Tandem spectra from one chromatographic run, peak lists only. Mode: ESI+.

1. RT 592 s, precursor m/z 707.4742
80.9481[3],127.0745[2],163.1162[3],181.0842[3],181.1231[4],184.0774[4]
197.0788[5],209.0800[3],209.1129[3],211.0948[6],221.1179[2],227.1245[5]
228.1335[3],242.8450[2],267.1164[3],295.1518[2],399.2129[2],423.2007[10]
424.1927[3],483.3708[4],519.3644[4],520.3845[2],521.3859[2],533.3791[9]
704.5092[13],705.3445[3],705.4708[18],707.4702[100]

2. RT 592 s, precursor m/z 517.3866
184.8869[5],233.1143[23],234.1164[6],235.1273[8],261.1451[100],262.1494[18]
298.3488[5],515.3707[9],517.3829[53]

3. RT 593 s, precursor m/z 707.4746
97.1039[4],123.0421[4],184.0715[4],184.8871[3],197.0721[6],209.0802[3]
211.0919[7],283.1228[4],301.1511[4],333.2051[3],423.1990[9],432.3213[3]
459.3442[3],519.3728[5],533.3707[7],534.3926[3],704.4661[7],704.5080[8]
705.3853[4],705.4890[29],707.4717[100]

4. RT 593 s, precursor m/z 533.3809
123.0417[4],131.0842[4],249.1090[8],267.1573[3],282.2817[5],485.3614[9]
486.3632[4],495.2993[4],531.3683[42],531.4478[6],533.3796[100]

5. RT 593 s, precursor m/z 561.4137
82.9434[4],184.8887[5],197.0769[5],225.1091[5],249.1478[4],263.1619[24]
264.1663[5],267.1128[4],267.2637[4],277.1391[13],281.2919[15],282.2795[67]
299.3074[9],305.1775[6],307.1858[29],309.3258[19],310.3115[46],311.3168[10]
317.1730[11],318.1697[5],321.2385[6],327.3353[6],558.4271[4],559.3915[28]
559.5119[12],561.4108[100]

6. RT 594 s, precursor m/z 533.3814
123.0869[2],184.8929[2],203.1043[2],249.1091[5],282.2790[6],485.3557[3]
531.3721[17],533.3806[100]

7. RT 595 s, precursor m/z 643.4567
80.9471[7],95.0860[7],109.1021[6],181.0845[5],184.8890[7],197.0767[6]
211.0935[12],283.2647[8],313.2803[7],315.1538[7],317.1751[15],318.1712[8]
341.2097[4],347.2211[47],348.2231[12],411.3627[5],469.3683[7],640.4441[10]
641.2799[4],641.4423[15],643.4542[100]

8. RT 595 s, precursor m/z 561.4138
80.9484[9],123.0416[6],137.0572[6],139.0763[6],179.1076[6],184.8893[9]
225.1116[5],249.1478[5],263.1610[8],281.2953[16],282.2798[71],283.2836[12]
284.8130[7],299.3065[16],305.1708[5],307.1898[14],309.3256[13],310.3091[81]
311.3148[5],317.1702[12],327.3398[11],346.7964[5],487.4061[5],558.4019[6]
558.4491[25],559.4028[42],559.5165[17],561.4118[100]

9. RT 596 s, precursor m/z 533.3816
95.0894[1],123.0422[1],184.8882[1],195.1037[1],219.0954[1],223.1313[1]
249.1079[2],277.1432[1],282.2772[1],485.3600[1],531.3650[4],531.5096[1]
533.3820[100]

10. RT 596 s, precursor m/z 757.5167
125.0973[2],191.1043[3],237.1122[2],279.1231[2],307.1477[2],429.2550[2]
453.2507[2],502.2916[2],505.3899[2],511.4021[2],754.5192[4],755.5047[11]
757.5178[100]

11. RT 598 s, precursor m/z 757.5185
184.8900[2],193.1221[2],227.1281[3],237.1098[3],249.1113[2],277.1402[2]
317.1731[2],411.3600[2],430.2600[2],501.2868[3],505.3290[3],511.3993[2]
754.5099[2],755.4035[2],755.5088[6],755.5906[2],757.5181[100]

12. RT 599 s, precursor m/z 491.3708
125.0611[9],149.0959[5],161.1002[5],163.1126[5],189.0901[4],197.0795[4]
209.1169[24],210.1190[6],233.1139[5],451.3530[8],452.3566[4],488.4162[5]
489.3565[12],489.4013[8],491.3686[100]

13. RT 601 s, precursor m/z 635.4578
123.0406[5],123.0809[5],209.0774[7],211.0939[28],225.0714[15],265.1418[4]
267.1157[6],283.2639[11],311.2890[8],349.1638[5],632.4406[16],633.1603[7]
633.4359[100],635.4549[65]

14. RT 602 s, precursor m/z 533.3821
123.0416[1],137.0582[1],181.0843[1],184.8878[2],186.8897[1],197.0738[1]
251.1237[1],267.1180[1],275.1251[5],282.2821[2],305.1681[1],530.3579[1]
530.4182[1],531.3824[7],533.3815[100]

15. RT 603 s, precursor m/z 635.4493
81.0700[5],109.1057[4],159.0769[5],163.1142[4],184.8891[7],211.0945[15]
217.1022[4],225.0731[16],227.0858[5],279.1575[8],283.2599[12],311.2942[15]
312.2968[5],615.4210[5],616.4219[5],632.3333[5],632.4282[11],632.4670[9]
633.1530[8],633.3564[6],633.4340[100]

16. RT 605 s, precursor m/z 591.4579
95.0854[6],123.0430[7],159.1192[6],160.1196[6],184.8877[8],197.0791[6]
211.0935[8],263.1612[68],279.1274[6],291.1637[5],307.1501[5],307.1927[13]
309.3325[5],349.2674[10],396.3695[6],403.1766[5],412.3665[6],414.3674[5]
427.3157[6],588.4163[9],588.5509[34],589.4116[100],589.5493[9]

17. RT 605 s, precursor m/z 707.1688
181.0828[2],184.0727[3],195.0995[1],223.1353[1],225.0662[1],241.1543[1]
281.0495[2],299.0635[1],355.0697[4],356.0753[2],357.0682[4],358.0741[1]
360.0297[1],361.0212[1],373.0937[2],383.2074[1],425.3404[1],497.3835[1]
649.4540[1],703.5034[3],704.4725[4],705.4869[8],707.1691[100]

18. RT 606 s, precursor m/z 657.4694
97.1031[2],123.0437[3],211.0944[12],317.1729[2],329.2078[2],347.2176[5]
351.1735[2],401.2317[5],404.2482[2],411.3622[8],412.3651[2],469.3610[4]
470.3674[2],601.4127[2],654.4528[2],654.5212[2],655.4615[11],657.4713[100]

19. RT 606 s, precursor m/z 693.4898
190.9025[3],211.0941[4],249.1091[6],409.2241[12],411.2254[3],412.3718[3]
505.3813[12],533.3824[6],551.3807[3],659.4414[3],690.4612[12],691.4991[27]
693.4918[100]

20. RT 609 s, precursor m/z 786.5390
284.8116[3],485.2917[2],505.3338[2],783.5224[2],784.5518[3],786.5380[100]

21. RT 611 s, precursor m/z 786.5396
138.0591[2],226.9527[2],284.8175[2],313.2725[2],401.2276[2],411.3524[2]
527.4110[2],529.3309[2],531.3882[2],729.3098[2],783.4810[2],783.5380[4]
784.5322[3],784.5683[3],786.5399[100]

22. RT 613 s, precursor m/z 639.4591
190.9034[4],197.0747[4],209.0814[11],211.0929[9],283.2654[12],284.2672[5]
284.8145[5],285.1301[4],311.2957[16],312.2964[6],385.2152[4],395.3706[5]
411.3637[18],412.3652[4],441.2938[3],467.2713[4],483.4065[4],636.4611[7]
637.4440[28],639.4604[100]

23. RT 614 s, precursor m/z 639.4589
177.0868[5],184.8860[5],209.0778[16],211.0929[32],225.0691[4],227.0876[7]
283.2614[22],284.8182[8],311.2953[18],395.3692[12],411.3568[9],636.4474[8]
637.4430[25],637.5096[6],639.4593[100]

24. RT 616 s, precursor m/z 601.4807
133.0999[7],147.1174[4],159.1168[9],171.1006[4],173.1323[4],189.1139[6]
201.1609[4],213.1642[4],256.2125[4],317.1715[100],318.1764[24],319.1848[9]
347.2219[5],395.3669[43],396.3747[9],413.3755[18],414.3800[9],599.4294[35]

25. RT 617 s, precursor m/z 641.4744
123.0421[4],146.1057[3],179.0683[2],184.8915[3],211.0929[34],212.0979[4]
233.1127[3],253.1058[3],283.2631[10],311.2924[9],343.2217[3],347.2139[6]
359.1841[3],385.2337[4],411.3653[6],415.0024[2],415.3239[3],638.4033[3]
638.4463[5],638.6046[5],639.4616[32],639.6147[5],641.4749[100]

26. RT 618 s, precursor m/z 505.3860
184.8894[10],242.8463[3],502.4008[4],503.3591[10],505.3873[100]

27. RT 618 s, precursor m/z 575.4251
80.9502[5],123.0401[6],137.0590[4],184.8893[5],233.1185[6],293.1706[6]
315.1583[4],316.1616[6],317.1719[43],318.1770[6],319.1884[9],320.1943[7]
347.2177[4],412.3652[10],412.4019[4],515.4470[5],572.3983[7],573.4074[27]
573.4948[23],575.4313[100]

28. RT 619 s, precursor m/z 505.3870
137.0918[5],179.1069[7],184.8871[6],503.2775[6],503.3341[9],503.3753[8]
505.3851[100]

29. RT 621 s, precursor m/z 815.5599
123.0442[2],353.1504[2],533.3779[1],552.5319[2],651.4614[2],812.5846[3]
813.5518[4],815.5597[100]

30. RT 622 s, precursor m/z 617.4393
329.9563[6],331.1500[4],331.9537[9],333.1677[13],351.9607[7],393.9712[17]
395.9680[4],413.9769[16],415.9704[9],455.9874[12],475.9938[19],477.9892[32]
540.0059[95],541.0081[4],558.0169[28],615.4258[10],617.4378[100]

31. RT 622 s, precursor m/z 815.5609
121.0639[1],175.1311[1],193.0795[1],563.3796[1],621.4067[1],651.4600[2]
699.4487[2],812.5583[1],813.5614[4],813.6326[2],815.5603[100]

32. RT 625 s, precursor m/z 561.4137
184.8851[6],209.0794[4],275.1273[4],282.2782[15],283.2848[4],299.3054[6]
302.1807[6],309.3245[6],310.3105[20],558.4026[4],559.1259[5],559.4208[22]
559.4781[6],559.5194[17],561.4078[100]

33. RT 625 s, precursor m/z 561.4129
179.1036[3],193.0778[3],195.0949[4],223.0925[3],277.1394[4],279.1543[3]
282.2758[5],309.3300[3],310.3064[12],559.1216[4],559.4024[24],559.5123[18]
561.4131[100]

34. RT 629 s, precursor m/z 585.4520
301.1391[4],317.1707[8],397.3429[8],411.3620[100],412.3665[33]

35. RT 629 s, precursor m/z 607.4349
181.0841[6],183.0997[5],195.0639[5],197.0760[5],284.8132[7],395.3656[5]
396.3810[5],433.3430[7],604.4730[7],604.5211[9],605.4341[41],607.4341[100]

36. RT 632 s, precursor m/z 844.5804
186.1236[2],261.1426[2],284.8088[2],369.7973[2],701.4929[2],841.5750[2]
842.5648[4],844.5824[100]

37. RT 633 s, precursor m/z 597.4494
80.9494[6],123.0395[8],181.0830[7],184.8890[7],237.1040[7],265.1394[5]
284.8141[7],295.1474[6],315.1592[14],317.1730[29],343.1890[6],395.3646[5]
411.3620[100],412.3635[31],413.3711[5],427.3062[5],429.3389[8],430.3259[6]
595.3943[8]

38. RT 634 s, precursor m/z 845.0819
409.1852[2],563.3781[2],677.4861[3],678.4741[2],841.6299[2],842.6011[2]
843.5757[9],845.0817[100]

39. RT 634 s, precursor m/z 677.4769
97.0981[4],142.9418[5],184.8884[6],190.9007[6],211.0891[5],249.1072[5]
267.1220[29],268.1163[5],321.1609[4],347.2004[4],347.2222[4],363.2122[4]
411.3659[8],619.4332[4],645.4448[8],674.4789[10],675.3835[5],675.4847[25]
677.4767[100]

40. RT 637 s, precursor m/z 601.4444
317.1727[100],318.1748[18],411.3614[80],412.3647[21],413.3708[6],599.4260[4]
601.4423[42]

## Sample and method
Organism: Homo sapiens
Instrument: maXis
Study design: Human fecal samples analysed by untargeted LC-MS metabolomics.
Preparation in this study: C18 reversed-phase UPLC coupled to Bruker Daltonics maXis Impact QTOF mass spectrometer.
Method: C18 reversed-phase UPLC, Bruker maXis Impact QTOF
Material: feces
Project: ONR - Human- QTOF
